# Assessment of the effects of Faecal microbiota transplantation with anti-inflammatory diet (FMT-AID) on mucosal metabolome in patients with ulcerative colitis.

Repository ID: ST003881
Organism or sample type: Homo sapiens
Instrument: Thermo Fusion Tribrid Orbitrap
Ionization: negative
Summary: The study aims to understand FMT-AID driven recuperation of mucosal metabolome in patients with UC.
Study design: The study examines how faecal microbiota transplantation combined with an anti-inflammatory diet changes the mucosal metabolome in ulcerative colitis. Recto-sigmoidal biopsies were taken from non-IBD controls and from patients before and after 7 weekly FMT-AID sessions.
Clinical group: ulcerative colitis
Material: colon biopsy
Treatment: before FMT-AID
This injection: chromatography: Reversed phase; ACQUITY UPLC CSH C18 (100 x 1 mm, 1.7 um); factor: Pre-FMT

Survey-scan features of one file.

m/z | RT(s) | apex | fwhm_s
390.8744 | 187 | 5.4e3 | 27
451.1210 | 189 | 1.4e4 | 20
161.8940 | 189 | 7.7e3 | 128
171.9469 | 189 | 7.4e3 | 67
194.0459 | 189 | 6.7e3 | 11
192.8904 | 189 | 5.6e3 | 11
90.9935 | 191 | 3.9e4 | 12
664.0566 | 191 | 3.4e4 | 16
88.0039 | 191 | 1.2e4 | 444
306.0768 | 191 | 1.2e4 | 16
190.0721 | 191 | 1.1e4 | 16
655.1092 | 193 | 3.4e4 | 14
649.0920 | 193 | 2.7e4 | 12
67.9049 | 193 | 2.5e4 | 14
196.9854 | 193 | 1.5e4 | 44
361.0908 | 193 | 1.4e4 | 18
187.8888 | 193 | 8.2e3 | 144
91.2351 | 193 | 7.8e3 | 27
240.8710 | 193 | 7.4e3 | 66
366.9988 | 193 | 7.2e3 | 12
246.9681 | 193 | 6.8e3 | 25
304.0676 | 193 | 6.1e3 | 20
172.9579 | 193 | 4.5e3 | 12
330.0693 | 195 | 5.2e4 | 18
89.0339 | 195 | 1.3e4 | 11
671.0740 | 195 | 1.2e4 | 14
677.0909 | 195 | 1.1e4 | 14
732.0441 | 195 | 9.3e3 | 11
739.0617 | 195 | 8.4e3 | 12
225.1133 | 195 | 7.8e3 | 87
177.0209 | 195 | 7.6e3 | 32
187.9418 | 195 | 7.6e3 | 23
218.9635 | 195 | 6.6e3 | 14
172.9371 | 195 | 5.6e3 | 9
90.9940 | 196 | 4.8e4 | 32
365.8838 | 196 | 2.8e4 | 108
328.0901 | 196 | 2.1e4 | 21
89.0151 | 196 | 1.7e4 | 35
218.0670 | 196 | 1.7e4 | 16
365.0505 | 196 | 1.4e4 | 18
267.0819 | 196 | 1.4e4 | 18
267.0260 | 196 | 1.1e4 | 12
212.9976 | 196 | 8.4e3 | 82
427.0071 | 196 | 7.1e3 | 11
267.1218 | 196 | 6.8e3 | 14
327.8594 | 196 | 6.6e3 | 27
303.0504 | 198 | 6.6e4 | 18
411.9962 | 198 | 4.3e4 | 20
403.0486 | 198 | 3.9e4 | 20
268.0711 | 198 | 2.9e4 | 20
325.0323 | 198 | 1.4e4 | 20
465.0191 | 198 | 1.4e4 | 21
326.0567 | 198 | 1.3e4 | 18
635.1216 | 198 | 1.1e4 | 21
461.9786 | 198 | 1.0e4 | 18
188.8876 | 198 | 9.6e3 | 108
343.0897 | 198 | 6.8e3 | 7
228.1242 | 198 | 5.9e3 | 18
199.9363 | 198 | 5.4e3 | 14
184.9931 | 198 | 4.9e3 | 12
397.0316 | 200 | 4.8e4 | 16
350.0720 | 200 | 2.9e4 | 21
365.0411 | 200 | 2.0e4 | 18
535.1546 | 200 | 1.9e4 | 9
385.0096 | 200 | 1.4e4 | 18
471.0359 | 200 | 1.2e4 | 14
313.0792 | 200 | 9.7e3 | 12
418.0596 | 200 | 8.4e3 | 14
91.0078 | 200 | 7.9e3 | 20
123.0279 | 200 | 7.5e3 | 83
533.0063 | 200 | 6.9e3 | 14
412.0425 | 200 | 6.3e3 | 7
404.1789 | 202 | 3.5e4 | 23
91.0139 | 202 | 1.3e4 | 11
479.9836 | 202 | 1.2e4 | 18
267.0650 | 202 | 1.2e4 | 14
387.0230 | 202 | 9.9e3 | 20
318.0612 | 202 | 7.7e3 | 20
415.0045 | 202 | 6.5e3 | 12
264.1372 | 203 | 3.5e4 | 20
173.5388 | 203 | 3.2e4 | 7
162.9823 | 203 | 5.8e3 | 27
146.9232 | 205 | 2.8e4 | 11
160.8926 | 205 | 1.4e4 | 194
418.0300 | 205 | 9.8e3 | 41
170.9414 | 205 | 9.2e3 | 106
325.9012 | 205 | 8.7e3 | 74
184.8897 | 205 | 7.7e3 | 43
142.9531 | 205 | 7.5e3 | 25
148.9389 | 205 | 6.0e3 | 9
152.9957 | 205 | 4.5e3 | 11
233.9309 | 207 | 4.2e4 | 316
204.9667 | 207 | 1.6e4 | 122
609.0758 | 207 | 8.5e3 | 18
187.9418 | 207 | 7.1e3 | 27
287.9056 | 207 | 5.7e3 | 60
145.0141 | 207 | 5.6e3 | 21
91.0991 | 207 | 5.4e3 | 16
91.0015 | 209 | 2.7e4 | 11
112.9990 | 209 | 2.3e4 | 144
